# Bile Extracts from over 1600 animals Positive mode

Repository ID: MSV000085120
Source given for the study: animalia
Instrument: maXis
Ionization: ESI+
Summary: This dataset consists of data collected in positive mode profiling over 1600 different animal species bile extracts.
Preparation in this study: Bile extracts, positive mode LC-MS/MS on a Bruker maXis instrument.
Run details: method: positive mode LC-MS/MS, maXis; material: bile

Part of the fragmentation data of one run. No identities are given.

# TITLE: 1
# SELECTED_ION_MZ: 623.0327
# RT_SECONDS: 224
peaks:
289.9419,7
331.9535,12
351.9595,9
393.9702,22
413.9758,14
415.9727,15
455.9875,21
475.9937,23
477.9889,39
540.0065,100
541.0095,12
558.0170,33
582.1831,8
623.0313,93

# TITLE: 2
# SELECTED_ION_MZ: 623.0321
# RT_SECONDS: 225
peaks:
289.9419,7
331.9525,11
351.9592,9
393.9713,19
413.9778,15
415.9735,15
455.9878,18
457.9839,7
475.9951,21
477.9890,38
540.0056,97
541.0103,12
558.0178,33
623.0320,100

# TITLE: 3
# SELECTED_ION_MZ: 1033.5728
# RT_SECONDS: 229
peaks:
448.2500,22
449.2521,6
460.2524,6
466.2607,21
467.2654,6
478.2596,100
479.2640,29
480.2609,10
496.2697,30
497.2749,9
502.2830,7
514.2792,5
532.2920,26
533.2958,8

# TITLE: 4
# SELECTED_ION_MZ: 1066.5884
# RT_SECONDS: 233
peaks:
460.2503,5
478.2605,100
479.2640,32
480.2623,10
481.2634,2
496.2709,30
497.2753,10
498.2725,3
514.2816,6
532.2922,41
533.2955,13
534.2928,5

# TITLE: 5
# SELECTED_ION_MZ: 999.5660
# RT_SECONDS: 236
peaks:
450.2653,23
451.2682,6
460.2494,9
462.2659,11
463.2686,4
468.2780,9
478.2612,76
479.2650,21
480.2750,100
481.2800,27
482.2817,9
496.2714,13
498.2863,9
514.2807,7

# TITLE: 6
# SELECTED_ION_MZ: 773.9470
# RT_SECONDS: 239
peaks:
337.2532,2
462.2650,9
463.2687,3
480.2759,100
481.2790,29
482.2769,8
498.2871,12
499.2897,4
516.2965,6
517.3026,2

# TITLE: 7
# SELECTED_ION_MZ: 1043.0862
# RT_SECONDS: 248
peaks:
462.2658,42
463.2707,12
476.2451,8
480.2768,56
481.2804,17
498.2882,23
499.2891,7
516.2976,100
517.3010,28
518.3021,11
530.2749,9
532.2926,6
538.2803,52
539.2819,15

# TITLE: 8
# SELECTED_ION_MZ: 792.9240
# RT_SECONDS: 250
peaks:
337.2432,11
462.2665,100
463.2704,31
464.2721,9
480.2729,53
481.2797,19
498.2862,8
500.2135,15
501.2146,6
516.2947,13
518.2275,7
536.2363,4
538.2814,10
554.2452,4

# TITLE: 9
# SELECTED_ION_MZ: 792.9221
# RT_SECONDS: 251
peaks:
337.2542,12
462.2671,100
463.2680,29
464.2675,11
480.2774,67
481.2788,21
482.2874,6
498.2896,15
500.2134,21
501.2208,8
516.3000,20
517.2983,7
518.2285,6
538.2783,9

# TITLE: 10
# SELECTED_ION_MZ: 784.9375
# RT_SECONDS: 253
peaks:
337.2509,9
462.2646,90
463.2679,28
464.2687,9
480.2755,53
481.2770,13
498.2876,10
502.2549,11
516.2992,25
520.2671,29
521.2726,8
538.2800,100
539.2850,30
540.2852,10

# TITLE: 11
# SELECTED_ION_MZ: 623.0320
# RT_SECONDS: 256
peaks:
289.9427,6
331.9541,11
351.9595,8
393.9687,21
413.9763,16
415.9718,14
455.9869,20
457.9847,6
475.9926,23
477.9895,36
540.0054,99
541.0111,12
558.0164,32
623.0313,100

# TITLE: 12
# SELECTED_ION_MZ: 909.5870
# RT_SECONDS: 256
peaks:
337.2528,10
338.2547,3
340.2620,9
358.2714,8
462.2664,100
463.2686,29
464.2642,8
480.1844,5
480.2759,73
481.2767,21
482.2769,6
498.2836,9
516.3051,14
517.3037,6

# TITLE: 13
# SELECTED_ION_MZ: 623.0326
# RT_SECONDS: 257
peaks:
289.9419,7
331.9527,13
351.9583,10
393.9703,23
413.9751,14
415.9731,14
455.9869,22
457.9839,7
475.9927,23
477.9889,38
540.0055,100
541.0085,10
558.0170,33
623.0309,95

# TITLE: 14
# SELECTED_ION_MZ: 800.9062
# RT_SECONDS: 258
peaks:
337.2481,13
462.1568,7
462.2667,100
463.2699,33
480.2778,93
481.2816,26
498.2843,10
516.1867,16
516.2941,18
534.1915,13
538.2825,21
552.2067,14
570.2192,26
571.2234,8

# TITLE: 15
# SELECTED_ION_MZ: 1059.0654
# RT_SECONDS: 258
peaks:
462.2641,53
463.2684,21
480.2771,100
481.2799,27
482.2817,9
498.2874,21
499.3038,7
516.2150,8
516.2966,80
517.2965,25
518.2984,9
538.2787,54
539.2799,27
540.2750,16

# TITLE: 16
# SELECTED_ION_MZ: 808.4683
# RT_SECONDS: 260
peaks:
126.0232,9
319.2421,6
337.2545,22
460.2509,8
462.2680,100
463.2688,27
464.2750,9
478.2569,7
480.2743,52
481.2832,18
500.2313,7
502.2651,10
516.3027,6
538.2709,10

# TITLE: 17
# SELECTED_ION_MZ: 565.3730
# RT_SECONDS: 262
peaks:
159.1172,2
201.1634,37
202.1664,7
203.1760,2
219.1726,4
229.1580,8
247.1683,100
248.1704,18
265.1797,12
266.1850,2
283.1889,15
284.1913,3
456.3087,5

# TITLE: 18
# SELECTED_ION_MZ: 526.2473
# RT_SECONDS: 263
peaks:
126.0205,37
154.0867,16
159.1165,30
161.1373,17
185.1329,16
187.1489,14
199.1492,30
201.1628,70
202.1665,16
208.0637,72
213.1646,17
236.0583,100
395.2955,22
462.2719,19

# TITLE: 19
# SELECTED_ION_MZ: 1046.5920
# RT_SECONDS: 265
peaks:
379.2990,15
397.3095,41
415.3186,98
416.3213,28
433.3316,38
462.2658,100
463.2699,28
464.2758,25
480.2768,59
481.2783,18
495.2760,25
498.2859,27
513.2896,15
549.3074,16

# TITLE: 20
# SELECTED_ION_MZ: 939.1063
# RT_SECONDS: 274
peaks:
464.2811,100
465.2847,30
466.2832,9
482.2924,38
483.2959,11
484.2955,3
500.3021,14
501.3092,4
877.5968,2

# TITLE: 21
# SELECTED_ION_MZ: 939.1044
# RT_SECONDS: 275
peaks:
360.2836,3
464.2810,100
465.2296,9
465.2862,38
466.2400,3
466.2782,11
467.2857,4
482.2928,37
483.2984,12
484.2906,3
500.2986,14
501.2921,4
501.3225,3
877.5984,3

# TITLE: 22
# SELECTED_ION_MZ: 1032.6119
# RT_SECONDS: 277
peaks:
363.3034,14
381.3149,24
382.3142,7
399.3238,15
461.2728,12
462.2693,8
464.2810,100
465.2852,27
466.2797,10
479.2808,36
480.2813,15
482.2921,18
483.2992,5
522.2854,7

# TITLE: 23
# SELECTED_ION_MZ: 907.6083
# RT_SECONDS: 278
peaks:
319.2408,4
337.2512,16
338.2553,4
354.2774,100
355.2805,27
372.2876,88
373.2931,21
390.2986,20
391.3014,5
408.3102,9
464.2812,90
465.2851,27
466.2848,7
482.2930,11

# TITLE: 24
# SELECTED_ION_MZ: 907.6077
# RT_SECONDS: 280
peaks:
337.2501,15
341.2383,6
354.2779,100
355.2784,22
372.2889,85
373.2935,17
390.2995,21
408.3063,8
462.2697,13
464.2826,99
465.2857,24
466.2876,7
480.2773,11
482.2933,13

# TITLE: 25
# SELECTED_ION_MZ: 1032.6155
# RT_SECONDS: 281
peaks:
363.3018,12
381.3146,18
399.3248,16
461.2709,48
462.2715,17
464.2808,100
465.2862,34
466.2848,7
479.2808,63
480.2828,24
482.2921,21
483.2938,7
497.2913,11
500.3016,8

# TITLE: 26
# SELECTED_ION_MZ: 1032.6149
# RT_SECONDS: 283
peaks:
363.3012,13
381.3107,17
399.3241,16
461.2698,46
462.2704,20
464.2803,100
465.2812,25
466.2812,8
479.2809,65
480.2801,26
482.2885,18
497.2937,8
500.3012,11
532.2323,8

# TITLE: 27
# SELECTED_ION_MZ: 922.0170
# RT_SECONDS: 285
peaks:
300.0771,2
337.2466,3
350.2491,2
354.2780,3
386.2746,2
462.2596,3
464.2901,11
474.2278,3
480.2151,2
480.2625,3
544.2635,2
554.2259,2
789.9902,4
922.0087,100

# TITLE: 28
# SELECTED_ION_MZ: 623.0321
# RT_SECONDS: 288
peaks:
289.9438,8
331.9529,12
351.9626,9
393.9703,23
413.9745,17
415.9721,14
455.9888,22
457.9831,8
475.9944,24
477.9890,40
540.0057,100
541.0084,13
558.0165,34
623.0331,95

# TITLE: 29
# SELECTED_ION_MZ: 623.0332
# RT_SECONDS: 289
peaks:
289.9426,7
331.9529,13
351.9615,9
353.9555,7
393.9695,26
413.9769,14
415.9717,14
455.9873,21
475.9938,25
477.9875,43
540.0056,100
541.0081,14
558.0159,38
623.0315,86

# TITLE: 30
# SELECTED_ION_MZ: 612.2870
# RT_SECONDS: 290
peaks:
272.0189,10
532.1797,25
534.1870,16
552.2098,10
553.1938,10
553.2532,12
570.2299,11
571.2612,47
572.2665,18
587.2490,11
589.2678,55
590.2819,17
607.2812,11
612.2886,100

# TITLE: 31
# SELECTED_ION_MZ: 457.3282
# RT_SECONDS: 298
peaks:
135.1112,4
143.0854,4
150.1328,4
159.1153,7
161.1370,4
167.0709,8
173.1281,6
201.1635,6
202.1747,4
227.1709,7
270.0729,4
315.1624,7
381.3165,4
457.3242,100

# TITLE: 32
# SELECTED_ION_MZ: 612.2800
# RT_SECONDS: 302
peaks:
365.3236,12
383.3252,12
553.2568,24
570.2280,11
571.2635,51
572.2628,15
574.2395,17
589.2692,100
590.2687,25
591.2753,17
592.2488,15
607.2842,49
608.2880,25
610.2682,26

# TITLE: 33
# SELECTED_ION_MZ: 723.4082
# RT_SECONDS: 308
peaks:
157.0057,4
215.1466,4
316.1913,5
341.0960,6
341.1728,100
342.1121,4
342.1768,19
343.1538,4
344.1685,4
369.2274,4
373.1942,19
374.1945,7
607.2585,4
616.3334,5

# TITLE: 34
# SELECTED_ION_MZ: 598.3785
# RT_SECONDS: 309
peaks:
122.0272,100
130.0505,99
133.1003,28
159.1167,36
161.1275,40
164.0372,92
199.1465,35
213.1650,46
253.1958,62
255.2096,30
281.2202,41
381.3140,84
382.3234,39
544.3429,87

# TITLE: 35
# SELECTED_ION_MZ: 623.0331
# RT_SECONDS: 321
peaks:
269.9374,6
331.9532,15
351.9600,7
353.9584,6
393.9730,22
413.9735,13
415.9719,16
455.9870,16
475.9904,21
477.9891,35
540.0074,100
541.0098,11
558.0189,35
623.0331,98

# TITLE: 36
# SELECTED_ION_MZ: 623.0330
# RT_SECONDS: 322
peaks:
289.9413,8
331.9493,15
351.9579,7
393.9683,25
413.9770,17
415.9741,13
455.9838,17
457.9864,6
475.9906,18
477.9875,43
540.0053,100
541.0067,13
558.0192,41
623.0320,94

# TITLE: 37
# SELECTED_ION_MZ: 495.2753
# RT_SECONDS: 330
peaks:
133.0977,24
135.1160,15
157.1017,21
159.1180,16
173.1007,16
184.0730,100
185.0813,20
187.1450,17
201.1613,16
269.1913,16
379.2974,23
397.3077,65
398.3113,19
495.2717,15

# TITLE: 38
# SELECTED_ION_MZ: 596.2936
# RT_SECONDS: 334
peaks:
441.3293,5
519.2381,11
537.2534,15
538.2603,5
555.2649,39
556.2680,9
573.1550,7
573.2780,100
574.2811,39
575.2817,10
591.2911,63
592.2958,14
593.2915,6
596.2919,6

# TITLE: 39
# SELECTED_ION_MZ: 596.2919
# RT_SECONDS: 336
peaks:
365.3237,4
519.2387,11
537.1943,4
537.2519,11
555.2704,30
556.2651,11
572.2507,4
573.2734,100
574.2733,24
575.2765,9
591.1907,8
591.2894,58
592.2883,16
593.2875,10

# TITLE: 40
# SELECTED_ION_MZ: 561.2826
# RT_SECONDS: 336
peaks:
141.0213,4
142.9385,100
148.0052,4
159.0995,4
160.9424,3
213.1667,5
241.1904,4
255.2057,7
365.3027,4
441.2812,12
441.3286,41
442.3342,17
528.3132,3
561.2869,27

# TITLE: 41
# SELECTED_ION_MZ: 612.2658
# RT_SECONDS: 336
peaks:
256.2179,16
365.3132,39
383.3245,21
437.2466,16
455.2552,67
473.2745,100
474.2764,32
491.2833,77
492.2689,22
553.2259,28
571.2437,61
572.2432,36
589.2408,49
590.2593,29

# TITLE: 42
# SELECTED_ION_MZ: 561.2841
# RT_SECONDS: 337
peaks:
126.0243,4
142.9376,100
143.9311,4
144.9347,5
147.1134,4
148.0059,8
175.1187,3
255.2083,6
365.3217,7
441.2511,4
441.3326,45
442.3320,15
443.3384,6
561.2806,33

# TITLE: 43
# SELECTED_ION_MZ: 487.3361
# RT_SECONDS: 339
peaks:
122.0990,5
145.0990,9
172.0112,4
175.1494,4
195.1163,4
215.1792,5
216.0607,4
229.1637,4
269.1534,4
283.2645,4
309.1098,4
353.1873,4
455.0746,4
487.3359,100

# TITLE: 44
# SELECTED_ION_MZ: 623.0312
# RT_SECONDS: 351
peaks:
269.1870,12
331.9534,14
351.9582,9
361.2689,11
393.9700,25
413.9776,15
415.9737,15
455.9853,19
475.9952,23
477.9902,45
540.0060,100
541.0124,10
558.0135,35
623.0308,77

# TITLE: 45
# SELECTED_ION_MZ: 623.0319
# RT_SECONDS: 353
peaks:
289.9459,7
331.9536,11
351.9568,10
393.9688,21
413.9726,9
415.9700,12
455.9882,19
475.9928,23
477.9883,39
540.0064,100
541.0058,11
558.0172,33
581.2862,14
623.0313,81

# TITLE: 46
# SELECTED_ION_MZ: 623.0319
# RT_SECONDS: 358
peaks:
331.9533,13
351.9590,9
353.9509,7
393.9689,24
413.9779,16
415.9714,16
455.9850,20
457.9859,6
475.9910,24
477.9864,34
540.0071,100
541.0091,12
558.0178,28
623.0314,88

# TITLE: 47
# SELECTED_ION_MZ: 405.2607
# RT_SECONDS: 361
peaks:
117.0720,6
158.1006,6
184.0658,7
197.1260,6
215.0619,7
225.1089,7
229.9429,6
285.2535,6
308.1992,6
311.2270,6
333.1358,7
365.3204,6
403.2339,6
405.2579,100

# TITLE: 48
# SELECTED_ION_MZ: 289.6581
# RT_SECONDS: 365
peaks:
104.1046,19
125.0013,18
184.0688,39
188.9260,14
214.9394,29
232.9437,11
237.9948,10
240.0976,57
240.9546,15
256.0009,100
256.9969,10
270.9684,38
273.0156,9
274.0116,18

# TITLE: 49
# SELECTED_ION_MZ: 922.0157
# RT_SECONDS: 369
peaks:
104.1066,5
153.0105,3
184.0646,4
213.1405,4
301.1335,5
317.0136,3
443.3513,4
471.3378,3
475.2916,5
485.2618,4
590.2166,3
789.9480,4
790.0103,4
922.0156,100

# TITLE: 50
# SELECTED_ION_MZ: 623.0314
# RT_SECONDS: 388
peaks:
289.9427,8
329.9599,6
331.9554,13
351.9591,8
393.9725,21
413.9785,14
415.9676,11
455.9868,16
475.9914,20
477.9915,34
540.0068,100
541.0136,10
558.0182,34
623.0350,97

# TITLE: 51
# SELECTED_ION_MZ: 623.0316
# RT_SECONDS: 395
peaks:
331.9512,10
351.9619,9
353.9570,6
393.9671,23
413.9764,18
415.9737,11
455.9864,20
457.9800,7
475.9924,28
477.9896,38
540.0060,89
541.0090,14
558.0150,39
623.0342,100

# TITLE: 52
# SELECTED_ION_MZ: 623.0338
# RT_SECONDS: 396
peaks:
292.9223,7
331.9510,14
351.9540,8
393.9690,26
413.9718,15
415.9706,14
455.9907,21
457.9861,8
475.9955,25
477.9881,40
540.0068,100
541.0106,15
558.0187,35
623.0346,89

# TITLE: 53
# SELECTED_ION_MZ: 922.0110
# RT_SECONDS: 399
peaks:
104.1031,4
226.9510,5
301.1346,14
309.1960,4
480.2198,4
503.0954,4
542.4918,4
644.0090,4
653.0620,3
666.4824,7
677.9706,7
725.5522,10
790.0002,5
922.0103,100

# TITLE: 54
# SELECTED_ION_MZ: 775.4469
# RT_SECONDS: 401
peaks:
159.0076,63
160.0110,9
175.0298,7
184.0728,17
216.9658,9
263.1980,10
313.1758,40
314.1789,9
399.1364,12
399.2140,100
400.2198,24
401.2056,13
462.2209,7
480.2449,7

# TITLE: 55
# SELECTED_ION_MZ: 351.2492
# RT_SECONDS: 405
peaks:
104.1014,4
124.9975,17
126.0027,3
132.0956,3
145.1075,3
184.0730,100
185.0636,5
252.0991,3
256.2621,5
264.2674,65
265.2717,14
309.1952,4
310.1988,4
349.2220,5

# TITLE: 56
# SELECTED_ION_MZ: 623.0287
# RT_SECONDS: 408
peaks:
266.2835,9
331.9507,11
351.9583,11
393.9656,21
413.9793,14
415.9692,13
455.9888,19
457.9841,9
475.9932,18
477.9895,35
540.0035,100
541.0126,11
558.0168,33
623.0327,92

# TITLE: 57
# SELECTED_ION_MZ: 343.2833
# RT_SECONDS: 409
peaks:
95.0787,5
109.1035,5
124.9947,9
135.1167,14
184.0732,100
185.0790,17
195.1146,5
235.0989,5
256.2613,6
264.2153,7
264.2665,80
265.2676,16
327.0567,9
341.2525,8

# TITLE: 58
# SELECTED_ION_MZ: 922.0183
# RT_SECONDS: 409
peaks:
148.0385,4
165.0914,4
184.0695,4
216.9151,4
264.9755,4
301.1431,14
302.1487,4
363.2997,4
373.2313,4
542.4933,5
544.2708,4
615.1803,4
666.4658,5
922.0078,100

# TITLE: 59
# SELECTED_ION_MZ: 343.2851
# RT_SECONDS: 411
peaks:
124.9994,4
125.1051,4
161.1378,5
163.0698,4
177.1611,4
184.0049,7
184.0711,100
185.0761,9
241.1799,5
256.0111,4
264.2664,62
265.2779,12
302.1420,4
341.2487,5

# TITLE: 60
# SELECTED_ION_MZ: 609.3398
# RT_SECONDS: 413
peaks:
140.0640,5
161.1333,3
184.0791,2
237.1789,3
294.2428,3
296.9709,3
301.1208,6
309.1302,2
329.2396,4
333.2296,3
469.3895,3
607.2836,6
607.3262,7
609.3431,100

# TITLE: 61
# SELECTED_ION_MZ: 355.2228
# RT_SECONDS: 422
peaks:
95.0836,6
98.9826,5
117.0402,5
124.9979,8
131.0554,5
173.0944,5
184.0727,100
185.0759,18
186.0806,6
256.2475,5
264.2678,46
265.2711,20
266.2640,5
322.3235,7

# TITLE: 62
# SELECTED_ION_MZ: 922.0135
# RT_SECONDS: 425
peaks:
226.9479,3
241.1003,4
266.9727,3
301.1327,5
391.3028,3
509.2794,4
542.4919,3
666.4415,3
666.4760,7
667.4813,7
677.9518,3
725.5494,5
789.9969,5
922.0173,100

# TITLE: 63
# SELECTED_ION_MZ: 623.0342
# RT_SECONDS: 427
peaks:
331.9517,13
335.2498,8
351.9629,15
393.9675,25
395.9599,7
413.9768,14
415.9731,17
455.9871,25
475.9944,28
477.9865,33
540.0056,100
541.0131,10
558.0159,34
623.0330,98

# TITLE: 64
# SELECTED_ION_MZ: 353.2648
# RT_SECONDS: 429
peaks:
104.1061,3
110.0889,2
124.9984,22
133.0667,3
147.1137,3
149.0117,3
184.0728,100
185.0787,8
256.2618,4
264.2686,50
265.2696,13

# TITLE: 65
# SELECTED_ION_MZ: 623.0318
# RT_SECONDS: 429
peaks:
331.9533,12
349.9645,7
351.9565,11
353.9596,8
393.9689,22
413.9717,12
415.9727,17
455.9893,16
475.9978,27
477.9851,41
540.0067,100
541.0078,15
558.0178,32
623.0351,100

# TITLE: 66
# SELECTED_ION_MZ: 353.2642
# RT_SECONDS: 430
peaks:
95.0856,3
100.9912,2
125.0009,14
184.0725,100
185.0714,7
240.2693,2
264.2041,4
264.2640,45
265.2714,14
322.3157,3
331.2198,4
353.2626,5

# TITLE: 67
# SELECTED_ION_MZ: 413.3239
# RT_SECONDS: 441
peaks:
97.1027,7
107.0887,9
135.1068,7
145.1016,7
149.1246,9
161.1357,7
175.1547,6
189.1639,12
203.1785,7
257.2235,9
355.1838,9
411.2845,8
411.3232,7
413.3231,100

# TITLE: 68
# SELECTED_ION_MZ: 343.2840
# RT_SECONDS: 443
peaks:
124.9934,4
131.0882,4
135.1127,8
177.1627,5
183.1201,6
184.0716,100
185.0746,10
186.0729,4
223.1831,4
264.2254,7
264.2675,66
265.2643,7
275.2341,5
341.2367,8

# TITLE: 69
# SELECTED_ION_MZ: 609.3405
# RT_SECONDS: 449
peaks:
184.0753,8
187.1345,4
200.9462,6
294.1596,4
301.0945,4
349.2292,4
351.2155,4
359.1251,5
491.2712,4
542.2290,5
606.4168,6
607.3237,12
607.4559,4
609.3412,100

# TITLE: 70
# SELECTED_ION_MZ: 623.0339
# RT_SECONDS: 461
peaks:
331.9502,15
351.9618,11
353.9579,9
393.9721,27
413.9693,15
415.9677,16
455.9840,24
457.9937,9
475.9894,23
477.9921,44
540.0065,100
541.0168,9
558.0161,28
623.0314,99

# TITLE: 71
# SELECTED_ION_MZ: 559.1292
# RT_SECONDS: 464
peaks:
149.0142,4
225.0363,8
225.0604,8
227.0309,6
287.0044,5
299.0661,9
300.0690,5
301.0502,6
302.0605,5
328.0548,5
355.0590,5
357.0644,7
358.0612,5
559.1316,100

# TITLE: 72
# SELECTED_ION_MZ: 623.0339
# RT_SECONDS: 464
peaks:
290.9247,7
331.9535,13
333.9475,8
351.9615,17
393.9680,25
413.9795,15
415.9693,16
455.9866,25
475.9914,24
477.9900,30
540.0073,100
540.9999,9
558.0174,27
623.0342,91

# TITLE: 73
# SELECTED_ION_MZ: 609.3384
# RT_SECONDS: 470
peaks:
111.0795,3
135.0053,5
165.0866,4
184.0749,4
200.9524,12
254.1468,3
283.2599,11
327.2308,3
385.2423,3
607.3095,4
607.3484,3
607.4068,3
607.4729,5
609.3369,100

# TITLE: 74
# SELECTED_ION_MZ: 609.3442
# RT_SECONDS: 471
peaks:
131.0847,3
161.0990,4
173.0862,3
176.0616,5
200.9539,19
251.1651,3
283.2241,3
283.2589,5
456.2723,3
505.3136,4
606.4836,3
607.2648,4
607.3296,8
609.3376,100

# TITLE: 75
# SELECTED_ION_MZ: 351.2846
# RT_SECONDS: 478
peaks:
124.9990,5
154.1182,5
184.0731,100
185.0715,4
243.2111,5
257.2675,5
264.2206,7
264.2662,39
265.2714,17

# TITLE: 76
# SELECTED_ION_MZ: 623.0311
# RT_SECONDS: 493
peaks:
289.9438,9
331.9572,16
351.9604,8
393.9698,20
413.9665,13
415.9739,13
455.9885,23
475.9891,17
477.9856,43
479.0004,10
540.0034,100
541.0148,11
558.0159,28
623.0335,92

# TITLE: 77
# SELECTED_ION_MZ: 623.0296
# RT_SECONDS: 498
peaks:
226.9499,12
289.9459,12
331.9457,19
393.9485,19
393.9686,20
413.9798,11
415.9716,15
455.9910,26
475.9991,25
477.9915,40
540.0087,100
541.0037,16
558.0203,40
623.0343,85

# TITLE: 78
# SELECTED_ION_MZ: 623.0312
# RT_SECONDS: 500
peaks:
289.9437,9
329.9588,11
331.9528,11
393.9691,22
413.9775,22
415.9627,16
455.9908,18
457.9799,11
475.9849,26
477.9921,46
540.0032,100
541.0134,17
558.0184,37
623.0341,84

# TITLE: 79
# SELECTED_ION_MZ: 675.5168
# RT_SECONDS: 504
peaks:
158.9656,7
184.0727,26
200.9256,8
200.9492,20
207.0859,7
216.9170,6
226.9503,7
242.9335,8
321.1879,7
321.2380,15
336.9143,9
337.2415,6
673.3738,7
675.5074,100

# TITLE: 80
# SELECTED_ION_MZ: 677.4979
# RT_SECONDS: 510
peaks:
184.0729,17
200.9516,23
208.8908,5
216.9178,3
218.9210,3
226.9268,4
226.9529,7
336.9246,5
427.3018,4
560.2390,4
674.4293,3
674.4966,6
675.4990,8
677.4951,100

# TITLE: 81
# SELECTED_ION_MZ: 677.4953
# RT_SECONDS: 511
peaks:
184.0736,8
199.0990,3
200.9500,7
201.9403,2
218.9251,2
226.9493,4
270.9753,3
560.2336,3
560.2844,2
586.5413,2
674.4370,2
674.4925,6
675.5177,8
677.4962,100

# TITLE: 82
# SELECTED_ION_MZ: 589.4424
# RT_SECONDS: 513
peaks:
131.0855,2
190.9254,3
198.8651,2
200.9508,8
264.2637,2
301.1404,2
442.3204,2
457.2909,3
457.3225,3
463.2912,3
487.3669,3
587.4255,6
587.4549,6
589.4421,100

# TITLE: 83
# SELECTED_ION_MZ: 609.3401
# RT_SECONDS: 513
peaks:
158.9622,5
200.9529,22
209.1165,5
218.9182,5
226.9545,5
283.2651,37
284.2636,7
336.9272,5
471.3235,5
606.4713,6
607.3344,7
607.3942,10
607.4810,11
609.3399,100

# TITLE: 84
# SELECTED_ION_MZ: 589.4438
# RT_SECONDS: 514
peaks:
127.0323,3
130.0267,2
186.0996,2
188.0619,2
190.9137,6
199.0900,2
200.9528,3
201.0644,2
226.9453,2
243.1228,3
463.3095,2
471.3417,3
587.4535,6
589.4426,100

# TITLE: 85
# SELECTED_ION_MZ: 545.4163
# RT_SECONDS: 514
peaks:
127.0359,3
135.0008,3
184.0734,5
206.8971,4
216.9210,8
261.1145,3
293.1455,6
335.1862,3
413.2115,3
419.2769,12
511.3751,4
543.3268,4
543.4327,5
545.4152,100

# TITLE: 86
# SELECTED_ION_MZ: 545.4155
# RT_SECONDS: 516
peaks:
135.0058,4
137.1247,2
158.9599,3
161.1176,3
216.9147,6
226.9601,2
254.9302,2
333.1924,2
361.1864,2
403.2302,2
419.2483,3
420.2852,2
543.4091,2
545.4158,100

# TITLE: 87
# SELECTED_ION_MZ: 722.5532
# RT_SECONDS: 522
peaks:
135.0030,8
184.0730,84
185.0755,12
200.9540,18
218.8996,7
226.9549,8
270.9620,7
306.2887,6
310.9183,7
542.4861,21
543.4816,14
666.4680,14
719.5303,6
722.5502,100

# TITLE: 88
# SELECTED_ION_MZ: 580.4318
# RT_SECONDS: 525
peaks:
121.0634,3
135.0025,5
135.0782,3
157.0901,2
200.9485,3
276.1902,10
298.1796,31
299.1720,4
300.1842,2
377.3145,2
577.4199,4
577.4557,4
578.4243,3
580.4333,100

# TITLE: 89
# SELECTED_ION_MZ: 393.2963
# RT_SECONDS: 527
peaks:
123.0804,12
132.9832,18
133.0906,12
134.0726,30
134.0939,100
135.0966,27
282.2126,13
322.2550,14
323.0641,13
323.2621,19
393.3019,48

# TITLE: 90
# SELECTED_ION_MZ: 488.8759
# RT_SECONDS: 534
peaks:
158.9363,3
158.9638,21
216.9214,14
218.9205,4
226.9502,12
429.3311,7
447.3340,5
448.3444,4
455.3463,57
456.3524,15
457.3464,3
486.3723,2
487.2281,3
487.3743,100

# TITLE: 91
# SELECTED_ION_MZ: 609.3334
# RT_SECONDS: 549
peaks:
134.9947,7
158.9656,8
200.9531,32
208.8886,8
218.9250,20
283.2596,25
284.2612,11
336.9302,9
606.4433,10
606.4785,12
607.3322,12
607.4276,8
607.4744,12
609.3396,100
